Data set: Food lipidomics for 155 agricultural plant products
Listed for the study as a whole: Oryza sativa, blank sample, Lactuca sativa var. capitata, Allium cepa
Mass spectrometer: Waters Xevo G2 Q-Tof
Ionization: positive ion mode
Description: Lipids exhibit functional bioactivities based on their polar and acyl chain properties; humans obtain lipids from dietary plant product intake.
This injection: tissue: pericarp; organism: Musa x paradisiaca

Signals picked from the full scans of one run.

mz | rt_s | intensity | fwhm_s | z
595.5284 | 324 | 7.3e2 | 4 | 1
786.6778 | 324 | 6.5e2 | 2 | -
657.6267 | 324 | 6.3e2 | 4 | -
781.5683 | 324 | 4.9e2 | 2 | -
183.1456 | 324 | 4.7e2 | 4 | -
511.4655 | 324 | 4.3e2 | 2 | -
799.6545 | 324 | 4.1e2 | 3 | -
716.5361 | 324 | 3.7e2 | 2 | -
536.4312 | 324 | 9.0e2 | 4 | -
843.6256 | 324 | 6.2e2 | 4 | -
640.5797 | 324 | 6.0e2 | 2 | -
872.7319 | 324 | 5.7e2 | 6 | -
748.6027 | 325 | 8.3e2 | 2 | -
511.4829 | 325 | 4.6e2 | 3 | -
671.4645 | 325 | 3.5e2 | 4 | -
786.5997 | 325 | 1.3e3 | 9 | 1
656.6245 | 325 | 1.1e3 | 2 | -
149.0210 | 325 | 7.0e2 | 4 | -
702.5554 | 325 | 6.3e2 | 3 | -
897.6514 | 325 | 3.3e2 | 4 | -
842.6431 | 326 | 1.8e3 | 5 | -
535.4331 | 326 | 1.0e3 | 13 | -
554.4417 | 326 | 6.2e2 | 8 | -
855.6877 | 326 | 4.7e2 | 4 | -
874.6274 | 326 | 4.7e2 | 3 | -
489.4589 | 326 | 3.8e2 | 4 | -
886.7211 | 326 | 2.9e2 | 4 | -
868.6838 | 326 | 9.7e2 | 5 | -
788.6191 | 326 | 6.7e2 | 7 | -
885.7360 | 326 | 5.1e2 | 4 | -
501.4370 | 326 | 5.1e2 | 3 | -
684.6322 | 326 | 4.7e2 | 5 | -
884.7141 | 326 | 4.0e2 | 4 | -
873.5260 | 327 | 1.6e3 | 5 | -
812.6935 | 327 | 8.5e2 | 3 | -
789.6156 | 327 | 8.0e2 | 5 | -
552.5226 | 327 | 5.4e2 | 4 | -
798.6933 | 327 | 5.3e2 | 4 | -
900.7368 | 327 | 4.7e2 | 4 | -
721.6219 | 327 | 3.5e2 | 5 | -
857.6876 | 327 | 3.2e2 | 3 | -
825.6780 | 328 | 1.7e3 | 4 | -
875.5281 | 328 | 1.2e3 | 8 | -
664.6294 | 328 | 1.1e3 | 6 | -
884.6354 | 328 | 7.1e2 | 10 | 1
167.0338 | 328 | 6.1e2 | 10 | -
995.7803 | 328 | 4.2e2 | 3 | -
832.6957 | 328 | 3.4e2 | 3 | -
871.6169 | 328 | 3.4e2 | 9 | -
748.6145 | 328 | 1.3e3 | 6 | -
781.5480 | 328 | 1.1e3 | 2 | -
876.5209 | 328 | 8.1e2 | 6 | -
279.1566 | 328 | 6.0e2 | 6 | -
1020.7992 | 328 | 5.9e2 | 4 | -
671.4317 | 328 | 5.2e2 | 7 | 1
901.7141 | 328 | 4.8e2 | 4 | -
874.6559 | 328 | 4.8e2 | 3 | -
998.7113 | 328 | 4.1e2 | 7 | -
684.6643 | 328 | 3.7e2 | 4 | -
566.5429 | 328 | 3.3e2 | 5 | -
129.1069 | 328 | 3.2e2 | 4 | -
128.1089 | 329 | 3.8e2 | 13 | -
1020.7501 | 330 | 8.2e2 | 4 | -
994.7641 | 330 | 7.5e2 | 6 | -
760.5753 | 330 | 7.2e2 | 14 | -
207.1649 | 330 | 6.7e2 | 3 | -
916.7406 | 330 | 3.8e2 | 8 | -
787.5984 | 330 | 1.4e3 | 6 | -
896.6584 | 330 | 6.3e2 | 9 | -
765.5918 | 330 | 4.5e2 | 6 | -
713.4852 | 330 | 3.2e2 | 12 | -
517.2798 | 330 | 3.1e2 | 6 | -
549.5020 | 331 | 1.3e3 | 6 | -
757.5532 | 331 | 1.2e3 | 16 | -
550.5135 | 331 | 1.0e3 | 6 | -
1050.7092 | 331 | 9.9e2 | 5 | -
716.5211 | 331 | 8.7e2 | 29 | -
409.3798 | 331 | 7.2e2 | 9 | -
692.5162 | 331 | 4.5e2 | 15 | -
777.6181 | 331 | 3.2e2 | 6 | -
756.6478 | 331 | 3.0e2 | 5 | -
643.5274 | 333 | 1.0e3 | 6 | -
341.3050 | 333 | 9.6e2 | 6 | -
1034.7516 | 333 | 9.1e2 | 5 | -
603.5342 | 333 | 9.1e2 | 6 | -
129.1027 | 333 | 8.1e2 | 6 | -
1024.7592 | 333 | 7.3e2 | 7 | -
714.4945 | 333 | 7.1e2 | 13 | -
652.6034 | 333 | 4.2e2 | 7 | -
857.6091 | 334 | 1.3e3 | 6 | -
786.5873 | 334 | 1.1e3 | 8 | -
829.6830 | 335 | 1.7e3 | 7 | 1
780.5590 | 335 | 9.9e2 | 10 | -
803.6421 | 335 | 9.8e2 | 7 | -
822.5920 | 335 | 9.5e2 | 9 | -
778.5193 | 335 | 5.3e2 | 3 | -
279.1601 | 335 | 4.6e2 | 16 | -
807.6166 | 335 | 4.3e2 | 4 | -
851.6763 | 335 | 4.0e2 | 3 | -
1037.7128 | 336 | 9.5e2 | 2 | 1
870.6116 | 336 | 3.1e2 | 2 | -
573.4848 | 336 | 4.3e2 | 1 | -
642.6347 | 336 | 3.5e2 | 4 | -
383.3656 | 336 | 3.2e2 | 10 | -
171.1488 | 336 | 1.2e3 | 6 | -
830.7033 | 336 | 1.0e3 | 3 | -
813.6351 | 336 | 8.0e2 | 2 | -
427.3735 | 336 | 6.0e2 | 7 | -
850.6803 | 336 | 5.7e2 | 4 | -
139.1246 | 336 | 4.8e2 | 12 | -
875.6431 | 336 | 3.9e2 | 2 | -
641.6123 | 337 | 1.2e3 | 6 | -
866.6835 | 337 | 1.0e3 | 4 | -
169.1339 | 337 | 8.1e2 | 6 | -
823.5860 | 337 | 4.5e2 | 7 | -
641.6268 | 337 | 1.5e3 | 3 | 1
689.4970 | 337 | 5.7e2 | 5 | -
604.5291 | 337 | 3.6e2 | 3 | -
1020.7682 | 337 | 3.6e2 | 6 | -
786.5977 | 337 | 8.8e2 | 19 | -
867.6714 | 337 | 6.5e2 | 2 | -
142.1219 | 337 | 4.1e2 | 4 | -
111.0928 | 337 | 3.2e2 | 8 | -
868.6915 | 337 | 6.4e2 | 8 | -
831.7007 | 337 | 6.2e2 | 6 | 1
781.5607 | 337 | 5.6e2 | 1 | -
392.2804 | 337 | 4.6e2 | 3 | -
552.4152 | 337 | 4.5e2 | 4 | -
207.1616 | 337 | 3.7e2 | 3 | -
603.5389 | 338 | 1.2e3 | 3 | -
551.4181 | 338 | 5.1e2 | 11 | -
716.5120 | 338 | 4.5e2 | 6 | -
646.5612 | 338 | 4.3e2 | 3 | -
815.6307 | 338 | 7.5e2 | 4 | -
970.7511 | 338 | 6.0e2 | 4 | -
868.7057 | 339 | 8.6e2 | 4 | -
924.7242 | 339 | 4.6e2 | 4 | -
673.4721 | 339 | 3.7e2 | 17 | -
696.6573 | 339 | 3.5e2 | 4 | -
671.4637 | 339 | 3.2e2 | 3 | -
1072.7841 | 339 | 3.1e2 | 4 | -
823.6676 | 340 | 1.2e3 | 3 | -
575.4964 | 340 | 1.1e3 | 8 | -
952.7303 | 340 | 1.0e3 | 4 | -
780.5534 | 340 | 8.7e2 | 30 | -
844.6808 | 340 | 6.0e2 | 5 | -
381.3502 | 340 | 3.8e2 | 4 | -
397.3818 | 340 | 1.3e3 | 5 | -
861.6724 | 340 | 9.7e2 | 4 | -
810.6030 | 340 | 8.7e2 | 9 | -
943.5511 | 340 | 7.5e2 | 4 | -
543.4958 | 340 | 6.6e2 | 6 | -
911.7205 | 340 | 6.3e2 | 3 | -
1045.7604 | 340 | 5.9e2 | 4 | -
897.7220 | 340 | 5.2e2 | 4 | -
151.1229 | 340 | 3.8e2 | 5 | -
883.7164 | 340 | 3.3e2 | 5 | 1
561.5037 | 341 | 1.5e3 | 6 | -
862.6797 | 341 | 1.4e3 | 4 | 1
882.6975 | 341 | 7.0e2 | 2 | 1
279.1538 | 341 | 4.0e2 | 5 | -
876.6216 | 341 | 3.9e2 | 5 | -
925.7361 | 341 | 2.8e2 | 3 | -
812.6130 | 341 | 1.6e3 | 9 | -
995.7706 | 341 | 1.4e3 | 10 | -
857.6745 | 341 | 1.2e3 | 5 | -
1002.7457 | 341 | 8.9e2 | 5 | 1
915.5612 | 341 | 6.4e2 | 5 | 1
183.1476 | 341 | 3.8e2 | 4 | -
812.6229 | 342 | 1.7e3 | 9 | 1
714.5072 | 342 | 9.3e2 | 5 | -
829.6561 | 342 | 9.2e2 | 9 | 1
575.5083 | 342 | 7.6e2 | 10 | -
149.0281 | 342 | 7.3e2 | 5 | -
945.5608 | 342 | 6.9e2 | 6 | -
870.6783 | 342 | 5.8e2 | 5 | -
899.7036 | 342 | 4.8e2 | 7 | -
805.6506 | 342 | 4.4e2 | 4 | -
804.6751 | 343 | 1.3e3 | 12 | -
888.6724 | 343 | 3.9e2 | 8 | -
830.6382 | 343 | 2.8e2 | 7 | -
756.5465 | 344 | 1.5e3 | 15 | -
778.5308 | 344 | 6.9e2 | 17 | 1
910.6920 | 344 | 6.0e2 | 14 | -
1063.7165 | 344 | 5.9e2 | 7 | -
848.6172 | 344 | 5.3e2 | 9 | -
787.6226 | 344 | 2.8e2 | 9 | -
997.7826 | 344 | 2.8e2 | 4 | -
190.9580 | 345 | 1.2e3 | 12 | -
712.4980 | 345 | 7.4e2 | 6 | -
784.5755 | 345 | 7.2e2 | 6 | -
1001.7405 | 345 | 5.6e2 | 6 | -
838.6235 | 345 | 4.5e2 | 7 | -
873.6248 | 346 | 1.1e3 | 12 | -
757.5654 | 346 | 1.1e3 | 7 | -
829.6279 | 346 | 9.0e2 | 8 | -
423.3945 | 346 | 8.5e2 | 8 | -
839.6534 | 346 | 6.4e2 | 7 | -
822.6417 | 346 | 5.8e2 | 8 | -
787.5875 | 346 | 5.6e2 | 17 | -
